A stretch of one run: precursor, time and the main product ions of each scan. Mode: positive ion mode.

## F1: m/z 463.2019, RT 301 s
#m/z	abundance (%)
95.086	10.3
107.084	6.4
124.087	10.4
186.029	16.5
204.042	20.6
212.038	6.2
214.123	7.7
216.140	7.8
232.130	11.3
234.146	17.5
248.124	7.5
268.100	6.0
276.157	7.7
292.148	15.1
293.162	5.5
296.094	100.0
297.097	12.4
298.093	10.1
322.110	14.1
323.118	5.8
340.121	21.7
341.120	11.4
461.214	6.8

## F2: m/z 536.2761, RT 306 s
#m/z	abundance (%)
109.099	10.0
123.115	10.7
149.132	14.6
151.084	27.0
178.049	100.0
179.051	13.9
179.178	11.7
189.162	16.2
192.064	32.1
195.075	83.0
196.079	11.0
207.173	28.3
209.092	17.9
215.178	11.8
259.107	12.6
300.231	15.0
324.231	22.9
352.227	11.1
369.253	26.7
370.237	54.2
371.241	18.3
385.247	31.5
387.262	12.8
397.247	81.1
398.236	51.6
399.238	15.7
415.259	84.0
416.263	22.9

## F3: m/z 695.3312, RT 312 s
#m/z	abundance (%)
109.102	3.0
123.115	3.2
149.131	4.8
150.056	8.9
162.019	14.2
168.064	65.5
169.067	4.1
179.047	26.3
179.177	7.1
182.084	5.0
184.058	7.1
189.162	10.9
207.173	15.0
233.058	9.7
233.186	4.9
308.088	27.4
309.093	3.4
342.243	17.3
343.248	4.9
352.229	5.4
358.235	8.3
360.253	23.2
370.237	39.7
371.243	8.2
372.240	4.0
388.247	100.0
389.254	25.0
390.263	9.6

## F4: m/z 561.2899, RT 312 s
#m/z	abundance (%)
137.056	2.6
221.122	11.5
222.120	4.6
321.172	18.1
322.169	4.1
337.166	5.8
407.153	8.2
461.204	2.3
475.218	2.5
492.218	2.7
559.277	2.8
561.289	100.0

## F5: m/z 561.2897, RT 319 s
#m/z	abundance (%)
137.061	2.3
151.073	10.0
177.088	6.8
191.105	2.8
221.118	4.7
222.124	4.5
275.199	8.8
321.172	8.0
337.169	4.4
407.150	7.2
421.164	2.2
475.215	2.1
477.199	4.7
494.236	8.0
497.331	4.2
559.274	30.0
561.290	100.0

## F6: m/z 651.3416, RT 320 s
#m/z	abundance (%)
124.074	28.7
137.059	4.1
138.089	3.2
140.068	3.9
162.024	8.4
179.048	10.5
189.162	6.9
207.173	6.4
233.060	5.0
305.104	3.8
308.093	9.9
316.263	13.3
317.270	4.8
326.247	7.1
344.256	100.0
345.260	24.2
346.266	5.4

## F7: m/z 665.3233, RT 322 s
#m/z	abundance (%)
138.054	57.6
149.134	5.4
152.068	5.7
154.050	5.1
162.021	8.8
179.047	28.0
179.178	7.7
189.162	8.4
207.172	15.0
233.056	6.3
245.061	5.9
308.090	38.4
309.094	7.7
312.234	8.5
328.234	5.5
330.242	39.2
331.247	10.2
340.228	9.4
341.238	3.8
358.237	100.0
359.239	21.1

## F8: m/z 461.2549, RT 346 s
#m/z	abundance (%)
122.033	5.4
137.058	100.0
138.061	7.4
143.045	5.5
194.059	17.8
233.048	11.8
235.096	5.0
251.056	51.5
269.067	53.6
273.067	5.0
287.078	7.6
313.157	5.3
314.162	8.3
314.666	6.4
397.335	7.4
458.295	6.8

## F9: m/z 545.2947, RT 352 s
#m/z	abundance (%)
200.142	1.8
214.158	0.5
222.126	0.7
276.173	3.6
277.177	0.8
290.188	0.5
307.157	0.5
321.171	3.5
322.175	0.7
393.138	2.0
397.239	0.9
405.138	0.9
407.153	4.2
408.156	1.1
419.153	2.0
420.157	0.8
421.165	0.5
433.169	1.3
461.200	18.5
462.203	5.3
463.201	1.3
475.214	1.1
476.220	0.5
481.332	1.9
482.337	0.8
545.295	100.0

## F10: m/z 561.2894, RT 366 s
#m/z	abundance (%)
137.059	1.2
216.136	1.2
292.165	1.8
337.163	4.0
423.150	3.2
435.150	1.1
449.158	1.7
477.194	16.4
478.194	4.3
491.210	1.1
497.317	2.2
561.289	100.0

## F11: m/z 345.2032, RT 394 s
#m/z	abundance (%)
115.004	3.8
122.034	15.0
137.059	100.0
138.061	29.1
144.046	4.2
160.989	3.6
194.057	3.4
197.010	9.0
217.085	3.4
233.050	6.9
239.015	3.3
251.057	36.3
252.060	9.0
253.049	4.4
254.041	3.3
255.051	6.0
256.029	3.9
269.067	19.0
270.070	11.1
272.055	7.3
345.203	68.5

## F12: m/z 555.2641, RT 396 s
#m/z	abundance (%)
124.086	22.8
137.059	17.2
176.142	86.3
177.145	12.4
186.033	8.7
192.137	41.4
193.084	8.0
193.140	7.2
204.042	40.4
212.082	10.0
228.100	3.8
238.087	4.2
240.104	72.4
241.108	8.5
242.102	4.2
297.206	17.9
298.142	18.7
298.209	3.9
310.179	7.9
361.169	100.0
362.172	19.8
363.171	5.4
368.222	11.1
369.224	4.2
370.236	5.7
384.216	11.2
432.182	4.6
555.264	42.7

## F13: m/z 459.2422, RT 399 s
#m/z	abundance (%)
124.086	13.7
186.032	2.7
204.044	10.5
212.142	21.1
213.146	3.1
226.157	19.0
227.162	9.8
228.170	2.6
230.154	3.2
242.153	7.8
243.124	5.6
258.148	4.0
258.185	2.8
272.200	8.6
273.207	22.6
274.213	11.2
276.194	6.3
288.195	100.0
289.197	20.9
290.208	3.8
304.190	62.7
305.106	3.7
305.193	15.2
336.163	10.7
395.279	3.4
413.200	5.5
457.226	2.4
459.243	60.5

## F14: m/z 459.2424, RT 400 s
#m/z	abundance (%)
124.086	15.1
204.041	12.3
212.143	20.5
213.144	5.2
226.157	21.2
227.164	12.6
228.168	4.7
230.153	3.2
242.152	11.3
243.123	7.8
258.146	5.6
258.183	4.7
272.200	8.9
273.209	20.0
274.215	11.2
276.198	8.0
277.199	3.5
288.195	100.0
289.197	18.7
290.208	6.0
304.189	83.4
305.107	4.4
305.193	13.6
336.161	9.7
395.283	3.7
413.203	4.7
457.228	3.5
459.243	52.9

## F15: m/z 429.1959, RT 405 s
#m/z	abundance (%)
93.065	4.9
120.082	5.7
122.072	6.9
123.078	5.9
124.085	35.1
133.098	11.3
137.048	14.2
151.110	67.2
152.111	8.0
160.074	5.3
161.079	7.5
177.077	8.1
186.032	23.1
186.129	7.1
202.158	5.0
204.042	83.6
205.043	6.9
214.085	7.8
214.158	11.3
224.141	6.4
227.128	5.6
242.151	12.7
244.170	15.0
258.150	9.5
274.141	30.3
306.118	5.2
363.220	6.8
429.197	100.0

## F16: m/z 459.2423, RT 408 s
#m/z	abundance (%)
175.062	4.5
204.044	3.5
212.141	6.1
214.159	5.6
226.159	9.6
228.172	7.2
229.181	12.7
242.153	40.1
243.157	5.8
258.148	10.3
272.199	4.9
273.209	15.7
278.151	9.6
288.195	7.9
289.198	4.3
293.176	13.6
304.189	42.9
305.195	7.2
319.121	5.1
331.123	10.1
336.160	5.4
342.114	5.9
357.138	100.0
358.141	25.2
359.137	9.1
413.200	34.3
414.205	7.8
459.242	26.6

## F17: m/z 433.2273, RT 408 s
#m/z	abundance (%)
93.056	8.1
106.064	14.4
107.067	5.5
108.044	9.3
120.075	8.2
124.086	61.4
137.057	21.3
148.074	28.1
179.059	10.1
186.030	15.4
202.158	45.2
203.161	5.9
204.042	62.2
204.173	59.3
205.178	11.3
206.046	7.6
235.154	13.6
246.180	9.0
262.178	100.0
263.183	16.0
279.084	6.6
310.145	7.0
323.219	6.2
325.239	16.8
389.198	62.9
390.200	13.7
391.197	6.3
433.227	64.3

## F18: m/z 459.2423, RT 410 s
#m/z	abundance (%)
124.085	5.1
144.079	5.4
204.044	4.1
212.142	6.3
214.157	6.6
226.157	6.0
227.164	4.6
228.170	4.7
229.182	11.2
242.153	41.4
243.155	8.4
258.148	7.1
272.199	5.0
273.208	13.6
278.150	10.5
288.194	14.6
293.175	12.2
304.190	45.8
305.193	7.8
331.123	9.3
336.161	4.9
342.114	7.3
357.137	100.0
358.141	20.8
359.137	7.2
413.200	24.3
414.201	5.4
459.242	19.5

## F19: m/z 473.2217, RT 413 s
#m/z	abundance (%)
121.100	6.8
124.086	10.4
131.084	9.6
149.095	100.0
150.098	10.7
151.109	5.0
156.012	3.1
156.080	6.9
183.104	2.7
184.111	5.5
186.032	5.7
190.120	4.0
195.137	15.6
196.141	2.9
204.042	15.5
212.141	6.3
213.147	2.9
221.103	5.0
240.137	13.8
241.143	5.2
242.153	5.2
256.131	3.7
272.128	14.5
273.134	5.6
279.091	6.5
305.105	4.9
427.176	5.6
473.222	46.2

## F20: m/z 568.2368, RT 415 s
#m/z	abundance (%)
124.086	100.0
125.087	12.1
151.074	17.6
156.011	6.8
176.141	25.9
184.110	9.2
186.028	11.8
204.044	36.0
248.126	6.4
252.172	12.5
268.167	15.9
279.090	49.3
280.094	12.0
284.163	9.2
296.096	12.9
316.135	10.2
361.169	31.2
382.239	8.5
398.233	19.0
401.162	16.3
402.163	7.7
419.177	15.0
439.214	30.2
440.222	9.1
441.221	7.2
506.697	12.8
507.202	6.0
507.703	9.9

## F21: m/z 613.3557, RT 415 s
#m/z	abundance (%)
290.192	1.9
411.260	1.2
419.155	1.1
461.201	4.0
462.204	1.2
475.216	16.1
476.214	5.3
477.213	3.3
529.265	1.1
611.345	3.7
613.359	100.0

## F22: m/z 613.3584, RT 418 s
#m/z	abundance (%)
200.144	1.2
279.117	1.1
290.189	1.3
321.172	1.0
349.134	1.0
359.216	2.2
360.225	0.8
407.150	3.7
419.154	1.2
461.200	10.6
462.202	2.4
475.216	7.7
476.219	2.4
477.223	1.5
557.160	0.9
611.334	1.0
613.357	100.0

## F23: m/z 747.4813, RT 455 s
#m/z	abundance (%)
83.085	2.1
95.084	2.9
97.101	2.0
109.102	2.5
121.099	2.4
135.115	4.4
149.130	2.2
184.071	4.1
247.240	3.0
265.250	8.0
308.295	5.4
339.290	7.0
340.290	2.1
359.262	2.6
371.219	39.7
372.222	8.9
399.249	27.3
400.254	6.7
478.329	2.1
603.534	100.0
604.537	48.5
605.544	12.8

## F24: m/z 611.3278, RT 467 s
#m/z	abundance (%)
124.085	17.8
137.058	17.6
186.031	4.8
193.084	5.5
204.042	21.1
212.081	3.0
230.189	5.3
232.205	67.8
233.206	14.1
248.201	25.0
249.202	5.8
279.087	3.1
294.149	2.7
296.167	44.6
297.171	9.5
298.143	10.2
353.268	8.4
366.238	2.8
417.231	100.0
418.233	21.8
419.230	6.9
423.277	2.7
424.282	7.8
425.286	3.3
426.298	5.2
440.275	10.0
488.243	5.5
611.326	67.2

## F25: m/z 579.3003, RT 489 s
#m/z	abundance (%)
95.048	20.7
95.084	3.3
124.086	7.8
145.089	6.6
146.095	100.0
147.099	14.3
149.095	4.3
171.100	3.0
177.077	17.8
178.080	3.1
204.042	15.2
209.049	4.9
210.056	10.8
229.147	3.0
240.138	13.0
241.140	4.5
242.150	5.6
256.133	5.3
267.158	7.3
298.212	8.6
304.099	9.1
331.121	50.5
332.127	21.1
333.121	4.0
427.178	22.2
428.182	5.4
577.521	18.5
579.298	50.9

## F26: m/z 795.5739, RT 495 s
#m/z	abundance (%)
146.980	28.4
184.072	100.0
185.074	4.5
502.328	8.1
503.333	3.2
504.344	3.6
575.517	3.2
576.511	3.8
597.483	3.4
601.516	8.0
602.528	6.2
603.528	3.1
623.498	9.8
624.507	6.7
721.473	3.9
747.494	10.3
748.491	6.3
749.491	2.5
780.551	9.6
781.558	3.8
784.581	15.2
785.594	6.2
786.597	2.7

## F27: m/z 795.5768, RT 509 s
#m/z	abundance (%)
86.098	2.9
146.980	15.6
164.990	2.6
184.072	100.0
185.075	7.7
186.079	2.6
478.326	2.1
502.329	10.5
503.335	2.7
504.342	5.1
505.343	2.3
601.522	10.7
602.521	4.8
603.535	2.7
623.504	12.7
624.504	10.1
625.503	2.3
721.467	3.9
747.498	14.6
748.494	7.2
749.511	2.4
780.549	3.8
781.554	3.5
784.588	12.4
785.590	9.9
786.591	2.8

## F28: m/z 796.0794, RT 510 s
#m/z	abundance (%)
125.000	2.8
146.981	16.2
184.072	100.0
185.073	4.9
502.324	2.0
505.346	2.3
575.515	2.0
601.518	6.2
602.521	3.4
623.503	8.1
624.504	3.3
625.507	2.3
747.492	10.9
748.493	4.8
780.551	4.5
784.581	14.0
785.590	6.4
786.596	2.0

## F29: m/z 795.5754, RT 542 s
#m/z	abundance (%)
124.999	2.2
146.981	12.8
164.991	2.4
184.072	100.0
185.074	5.9
195.001	2.9
502.326	6.4
601.517	6.1
602.517	2.2
603.535	4.2
623.501	12.3
624.505	4.1
659.601	3.4
747.492	9.1
748.504	5.0
749.490	2.1
780.551	2.3
784.585	15.6
785.596	5.1

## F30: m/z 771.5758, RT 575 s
#m/z	abundance (%)
81.068	3.1
95.086	3.0
121.102	4.0
135.115	4.0
149.125	3.8
170.056	6.0
184.071	34.9
195.001	6.5
265.251	6.4
273.255	2.6
293.281	3.8
339.289	12.1
340.293	2.7
599.502	5.0
601.521	12.9
602.528	6.9
603.535	33.9
604.539	12.0
605.535	4.3
627.529	7.6
628.519	3.1
629.549	100.0
630.551	36.9
631.558	11.6
633.577	10.6
634.585	4.4
768.488	5.5
769.493	4.3

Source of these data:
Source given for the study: food metagenome
Mass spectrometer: maXis
Preparation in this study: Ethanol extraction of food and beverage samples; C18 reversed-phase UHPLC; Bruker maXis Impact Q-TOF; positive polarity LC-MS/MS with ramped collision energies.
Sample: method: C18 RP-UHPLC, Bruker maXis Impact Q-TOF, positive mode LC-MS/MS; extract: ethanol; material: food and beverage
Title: Global Foodomics dataset 3500
